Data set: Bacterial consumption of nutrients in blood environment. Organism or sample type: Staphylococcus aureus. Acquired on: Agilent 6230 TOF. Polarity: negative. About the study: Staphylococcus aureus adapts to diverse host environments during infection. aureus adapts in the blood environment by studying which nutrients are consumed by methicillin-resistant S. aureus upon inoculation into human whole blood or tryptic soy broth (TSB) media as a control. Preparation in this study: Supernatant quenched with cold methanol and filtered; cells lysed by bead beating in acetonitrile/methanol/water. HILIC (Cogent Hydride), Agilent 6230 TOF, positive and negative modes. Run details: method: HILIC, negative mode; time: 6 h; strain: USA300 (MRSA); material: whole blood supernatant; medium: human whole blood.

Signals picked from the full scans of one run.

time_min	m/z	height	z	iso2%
1.21	197.806	7.2e5	-	-
1.21	140.995	7.1e5	1	36
1.21	195.809	5.5e5	-	-
1.21	105.018	5.4e5	1	2
1.21	211.000	4.3e5	-	-
1.21	87.008	4.1e5	1	-
1.21	199.803	3.6e5	-	-
1.21	152.994	2.3e5	-	-
1.21	133.045	1.9e5	1	-
1.21	213.000	1.6e5	-	-
1.21	59.014	1.5e5	-	-
1.21	228.990	1.4e5	-	-
1.21	331.040	9.5e4	-	-
1.21	309.048	8.9e4	-	-
1.21	201.800	8.7e4	-	-
1.21	251.045	4.0e4	-	-
1.21	212.011	3.8e4	-	-
1.23	155.009	1.8e5	-	-
1.23	401.072	1.3e5	1	-
1.23	323.063	8.1e4	-	-
1.23	229.085	6.4e4	-	-
1.23	223.045	6.2e4	-	-
1.23	265.061	3.7e4	-	-
1.25	203.034	9.8e4	-	-
1.26	191.018	9.5e6	1	2
1.26	289.035	1.4e5	-	-
1.26	405.028	1.4e5	-	-
1.26	144.922	1.3e5	1	-
1.26	137.022	4.6e4	-	-
1.28	187.040	6.5e6	1	3
1.28	89.023	3.0e6	1	-
1.28	186.044	1.6e6	-	-
1.28	149.009	3.9e5	1	-
1.28	416.131	1.5e5	1	7
1.28	448.305	5.3e4	-	-
1.28	1108.043	5.1e4	1	-
1.30	124.999	2.8e6	1	33
1.30	207.046	2.2e5	-	-
1.30	206.051	5.6e4	-	-
1.31	119.033	3.4e5	-	-
1.31	173.010	2.6e5	-	-
1.31	217.047	1.4e5	-	-
1.31	353.072	6.8e4	-	-
1.31	299.080	4.5e4	-	-
1.31	273.045	4.5e4	-	-
1.31	157.009	4.5e4	-	-
1.31	130.048	4.3e4	-	-
1.31	350.080	4.3e4	-	-
1.31	443.177	4.1e4	1	-
1.33	177.037	1.8e5	1	-
1.33	232.051	4.2e4	-	-
1.35	174.038	1.6e5	-	-
1.35	311.067	1.4e5	1	27
1.35	160.059	1.3e5	-	-
1.35	196.037	7.4e4	-	-
1.35	366.051	7.0e4	-	-
1.35	499.203	4.5e4	1	-
1.35	246.060	4.1e4	-	-
1.35	144.030	3.7e4	-	-
1.35	289.098	3.6e4	-	-
1.36	128.034	2.7e6	1	-
1.36	164.010	2.3e6	-	-
1.36	257.076	1.1e6	1	5
1.36	166.008	7.9e5	-	-
1.36	135.028	7.6e5	1	-
1.36	277.094	3.9e5	1	-
1.36	370.160	2.4e5	-	-
1.36	149.041	2.0e5	1	-
1.36	376.162	1.9e5	-	-
1.36	241.117	1.3e5	-	-
1.36	469.229	1.3e5	1	-
1.36	377.158	9.0e4	-	-
1.36	320.062	8.7e4	-	-
1.36	242.027	8.7e4	-	-
1.36	378.158	8.5e4	-	-
1.36	275.087	8.3e4	-	-
1.36	222.789	7.9e4	-	-
1.36	319.061	6.9e4	-	-
1.36	248.074	5.7e4	-	-
1.36	224.787	5.7e4	-	-
1.36	185.993	5.4e4	-	-
1.36	234.057	5.1e4	-	-
1.36	188.000	5.0e4	-	-
1.38	356.145	2.2e5	-	-
1.38	146.044	1.9e5	-	-
1.38	176.838	1.6e5	-	-
1.38	81.977	1.3e5	-	-
1.38	182.022	1.0e5	-	-
1.38	455.213	9.8e4	-	-
1.38	180.836	9.0e4	-	-
1.38	295.052	8.7e4	-	-
1.38	363.141	8.2e4	-	-
1.38	403.136	5.5e4	-	-
1.38	193.813	5.1e4	-	-
1.38	388.123	5.0e4	-	-
1.40	955.972	1.2e6	1	38
1.40	197.806	1.0e6	-	-
1.40	195.809	7.6e5	-	-
1.40	263.079	7.3e5	1	38
1.40	199.803	5.2e5	1	24
1.40	132.867	5.2e5	-	-
1.40	200.096	2.1e5	1	69
1.40	362.146	1.3e5	-	-
1.40	92.927	7.0e4	-	-
1.40	160.840	6.4e4	-	-
1.40	254.077	5.9e4	-	-
1.40	162.837	5.8e4	-	-
1.40	94.924	5.2e4	-	-
1.40	70.945	4.0e4	-	-
1.40	228.104	3.6e4	-	-
1.41	61.988	4.0e6	-	-
1.41	82.971	3.4e6	1	-
1.41	348.131	1.4e5	-	-
1.41	153.867	1.2e5	1	77
1.41	175.980	7.2e4	-	-
1.41	350.128	6.0e4	-	-
1.41	495.301	5.0e4	1	-
1.43	243.060	1.3e5	-	-
1.43	215.033	6.3e4	-	-
1.43	169.832	6.0e4	-	-
1.43	167.835	4.3e4	-	-
1.46	170.832	2.8e6	-	-
1.46	172.830	2.3e6	-	-
1.46	168.835	1.7e6	-	-
1.46	174.828	1.1e6	1	-
1.46	171.832	1.7e5	-	-
1.46	173.830	1.6e5	-	-
1.46	233.028	1.6e5	-	-
1.48	359.049	1.5e5	1	-
1.48	347.083	7.8e4	-	-
1.50	335.048	5.8e5	1	-
1.50	167.019	3.6e5	-	-
1.50	179.054	3.2e5	-	-
1.50	202.997	1.7e5	1	38
1.50	209.029	1.4e5	-	-
1.50	296.062	8.2e4	-	-
1.50	377.058	7.0e4	-	-
1.50	195.048	5.7e4	-	-
1.50	411.092	5.1e4	-	-
1.50	303.057	4.8e4	-	-
1.50	363.078	4.3e4	-	-
1.50	199.968	4.0e4	-	-
1.51	323.075	1.5e5	-	-
1.51	207.012	1.2e5	-	-
1.51	367.103	9.5e4	-	-
1.51	353.079	5.4e4	-	-
1.51	383.093	4.1e4	-	-
1.53	226.011	1.8e6	-	-
1.53	233.014	3.7e5	-	-
1.53	287.994	1.9e5	-	-
1.53	138.972	1.1e5	-	-
1.53	379.070	9.3e4	-	-
1.53	275.019	7.7e4	-	-
1.53	252.986	7.5e4	-	-
1.53	133.990	6.9e4	-	-
1.53	254.980	5.2e4	-	-
1.53	553.293	5.1e4	1	-
1.55	168.980	4.0e5	1	-
1.55	297.047	9.3e4	1	-
1.55	112.936	7.7e4	-	-
1.55	187.005	7.4e4	-	-
1.55	244.022	6.7e4	-	-
1.55	247.015	5.6e4	-	-
1.55	304.993	5.5e4	-	-
1.55	539.276	4.4e4	1	-
1.55	454.124	4.3e4	-	-
1.55	482.933	4.0e4	-	-
1.56	210.963	1.9e5	-	-
1.56	325.078	1.1e5	-	-
1.56	678.887	5.0e4	-	-
1.58	231.966	5.9e4	-	-
1.58	423.058	4.8e4	-	-
1.60	132.946	1.1e6	-	-
1.60	134.941	4.8e5	-	-
1.60	159.965	2.7e5	-	-
1.60	412.881	1.1e5	-	-
1.60	411.142	7.2e4	-	-
1.60	425.156	5.8e4	-	-
1.60	510.857	5.5e4	-	-
1.60	630.816	4.6e4	-	-
1.63	134.892	5.9e5	-	-
1.63	225.004	7.6e4	-	-
1.63	305.048	5.0e4	-	-
1.65	222.967	3.7e5	1	-
1.65	124.990	2.7e5	-	-
1.65	355.054	1.5e5	1	-
1.65	580.909	1.5e5	1	-
1.65	263.994	1.4e5	-	-
1.65	254.068	1.0e5	-	-
1.65	166.015	9.6e4	-	-
1.65	352.047	8.9e4	-	-
1.65	243.059	8.7e4	-	-
1.65	192.956	8.3e4	-	-
1.65	1055.893	7.5e4	-	-
1.65	453.032	5.3e4	-	-
1.65	514.282	4.8e4	-	-
1.65	94.980	4.5e4	-	-
1.65	236.982	4.0e4	-	-
1.66	341.038	1.3e5	1	-
1.66	439.015	5.1e4	-	-
1.66	402.995	5.1e4	-	-
1.68	569.255	4.6e4	1	-
1.70	362.973	6.3e5	1	-
1.70	144.922	4.7e5	-	-
1.70	264.996	3.9e5	1	-
1.70	433.025	2.9e5	1	-
1.70	460.950	2.1e5	-	-
1.70	621.226	6.7e4	1	-
1.70	145.922	6.6e4	-	-
1.70	1065.924	4.9e4	1	-
1.70	115.919	4.7e4	-	-
1.70	601.053	3.8e4	-	-
1.71	335.048	5.8e5	1	-
1.73	383.095	5.6e4	-	-
1.75	277.032	3.4e5	-	-
1.75	491.230	3.1e5	1	-
1.75	505.245	2.4e5	1	-
1.75	179.054	2.0e5	-	-
1.75	511.246	1.3e5	1	-
1.75	477.215	1.3e5	1	-
1.75	313.043	1.3e5	-	-
1.75	525.260	1.1e5	1	-
1.75	519.257	8.9e4	1	-
1.75	263.017	7.9e4	-	-
1.75	527.243	6.2e4	1	20
1.75	541.255	5.6e4	1	14
1.75	165.037	5.4e4	-	-
1.75	333.059	5.4e4	-	-
1.75	654.339	4.3e4	1	-
1.76	199.038	5.8e5	1	38
1.76	364.056	5.3e5	1	-
1.76	297.047	2.0e5	1	-
1.76	195.046	1.8e5	-	-
1.76	493.214	1.6e5	1	-
1.76	479.196	1.6e5	1	13
1.76	395.028	1.2e5	-	-
1.76	507.227	1.1e5	-	-
1.76	426.128	1.0e5	1	-
1.76	235.046	9.7e4	-	-
1.76	262.066	8.5e4	-	-
1.76	465.180	7.1e4	1	-
1.76	521.231	6.9e4	1	-
1.76	497.230	6.0e4	-	-
1.76	475.231	5.0e4	1	-
1.76	640.324	4.8e4	1	-
1.76	453.187	4.7e4	1	-
1.76	487.128	4.6e4	-	-
1.76	237.047	4.3e4	-	-
1.76	321.023	4.3e4	-	-
1.76	535.232	4.2e4	1	25
1.76	508.224	4.0e4	-	-
1.78	311.167	6.7e5	1	7
1.78	325.183	5.4e5	1	8
1.78	297.151	2.7e5	1	8
1.78	250.971	2.1e5	-	-
1.78	339.198	1.8e5	1	9
1.78	226.054	1.7e5	-	-
1.78	152.994	1.0e5	-	-
1.78	208.960	6.7e4	-	-
1.78	242.049	6.4e4	-	-
1.78	217.028	4.4e4	-	-
1.78	238.918	4.2e4	-	-
1.78	261.037	3.6e4	-	-
1.80	196.027	8.0e5	1	6
1.80	664.258	3.9e4	1	-
1.81	294.004	1.2e6	-	-
1.81	307.005	1.4e5	-	-
1.81	396.129	1.3e5	-	-
1.81	393.066	1.2e5	1	-
1.81	254.912	1.1e5	-	-
1.81	306.937	9.3e4	-	-
1.81	327.058	9.2e4	-	-
1.81	352.889	8.9e4	-	-
1.81	425.036	6.7e4	-	-
1.81	650.231	6.6e4	1	14
1.81	452.107	6.0e4	-	-
1.81	491.040	5.8e4	1	-
1.81	272.923	5.3e4	-	-
1.81	256.913	4.8e4	-	-
1.81	336.888	4.3e4	-	-
1.83	391.981	6.2e4	-	-
1.83	753.233	5.7e4	1	-
1.85	489.958	7.1e4	1	9
1.88	144.922	3.5e5	-	-
1.88	735.335	3.8e4	1	-
1.90	145.922	4.7e4	-	-
1.90	1065.925	4.1e4	1	-
1.91	551.174	3.1e5	1	-
1.91	649.151	6.6e4	-	-
1.93	610.798	2.7e5	1	9
1.93	488.876	6.6e4	-	-
1.95	390.899	5.8e5	-	-
1.96	292.922	6.6e6	1	3
1.96	96.969	9.8e5	-	-
1.96	512.822	3.4e5	1	14
1.96	78.958	1.8e5	-	-
1.96	412.880	1.6e5	-	-
1.96	411.020	1.2e5	1	-
1.96	510.858	1.1e5	-	-
1.96	397.128	4.7e4	-	-
1.96	416.860	3.6e4	-	-
1.98	194.944	3.7e6	1	3
1.98	409.145	1.6e6	1	8
1.98	423.160	1.3e6	1	9
1.98	395.128	6.1e5	-	-
1.98	437.175	4.7e5	1	9
1.98	196.893	1.8e5	-	-
1.98	334.880	1.3e5	-	-
1.98	254.913	1.3e5	1	49
1.98	352.889	1.3e5	-	-
1.98	176.935	1.2e5	-	-
1.98	318.884	8.3e4	-	-
1.98	432.855	7.0e4	-	-
1.98	592.235	6.9e4	1	-
1.98	272.923	6.4e4	-	-
1.98	336.884	5.9e4	-	-
1.98	414.850	5.1e4	-	-
1.98	364.944	4.8e4	-	-
1.98	354.886	4.5e4	-	-
1.98	266.968	3.8e4	-	-
2.00	311.167	5.3e5	1	7
2.00	199.036	2.1e5	1	36
2.00	297.151	2.1e5	1	8
2.00	493.170	9.7e4	1	-
2.00	326.186	9.3e4	-	-
2.00	591.146	5.3e4	-	-
2.00	304.989	5.1e4	1	-
2.00	261.036	5.0e4	-	-
2.00	438.031	4.1e4	-	-
2.03	296.003	8.0e4	-	-
2.03	198.024	4.5e4	-	-
2.05	295.005	9.7e4	-	-
2.08	609.916	4.1e4	-	-
2.11	354.070	6.6e4	-	-
2.13	511.939	6.2e4	-	-
2.20	735.335	4.5e4	1	-
2.26	417.936	1.9e5	1	7
2.26	515.913	4.3e4	-	-
2.28	319.959	5.4e4	-	-
2.31	221.983	3.6e5	-	-
2.31	444.974	1.4e5	1	13
2.31	667.966	5.3e4	1	18
2.31	472.012	5.2e4	1	19
2.31	346.998	5.2e4	1	-
2.33	124.006	3.7e5	-	-
2.33	249.015	1.2e5	1	-
2.33	662.910	4.7e4	1	14
2.40	537.895	4.3e4	-	-
2.41	1065.924	8.8e4	1	-
2.41	354.069	7.7e4	1	-
2.43	452.047	6.8e4	1	-
2.45	145.922	7.4e4	-	-
2.45	115.919	5.1e4	-	-
2.48	144.922	5.4e5	-	-
2.48	135.969	1.6e5	-	-
2.48	124.984	1.3e5	-	-
2.48	412.881	1.1e5	-	-
2.48	510.857	4.7e4	-	-
2.48	630.816	3.8e4	-	-
2.48	314.904	3.8e4	-	-
2.63	444.974	1.0e5	1	14
2.63	215.031	7.9e4	1	-
2.65	124.006	5.1e5	-	-
2.65	221.983	3.3e5	1	7
2.65	249.017	1.9e5	-	-
2.65	472.012	7.8e4	1	16
2.65	346.998	4.7e4	1	15
2.75	234.988	4.8e4	-	-
2.76	487.129	4.5e4	-	-
2.78	132.868	8.4e4	-	-
2.80	231.932	6.3e4	1	-
2.80	412.881	6.0e4	-	-
2.81	80.974	4.7e6	-	-
2.81	82.972	1.6e6	1	-
2.81	159.969	3.0e5	-	-
2.86	81.978	6.6e4	-	-
2.86	523.252	4.5e4	-	-
2.86	621.229	3.8e4	-	-
2.91	175.980	1.1e5	-	-
2.93	391.100	7.6e4	1	40
2.93	453.102	4.5e4	-	-
2.98	196.900	3.9e4	-	-
3.00	478.291	3.7e4	1	-
3.03	325.183	4.4e5	-	-
3.03	215.031	2.5e5	1	35
3.03	339.199	1.5e5	1	-
3.03	242.050	5.0e4	-	-
3.05	225.059	3.8e4	-	-
3.06	982.989	2.8e5	1	5
3.06	476.276	4.0e4	-	-
3.10	61.988	4.5e6	-	-
3.15	199.803	4.4e4	-	-
3.18	153.867	1.3e5	-	-
3.18	197.806	8.8e4	-	-
3.18	195.809	7.1e4	-	-
3.20	155.864	8.8e4	-	-
3.23	237.960	4.0e4	-	-
3.26	523.251	4.6e4	1	-
3.33	377.085	3.8e4	1	40
3.38	418.118	4.1e4	1	-
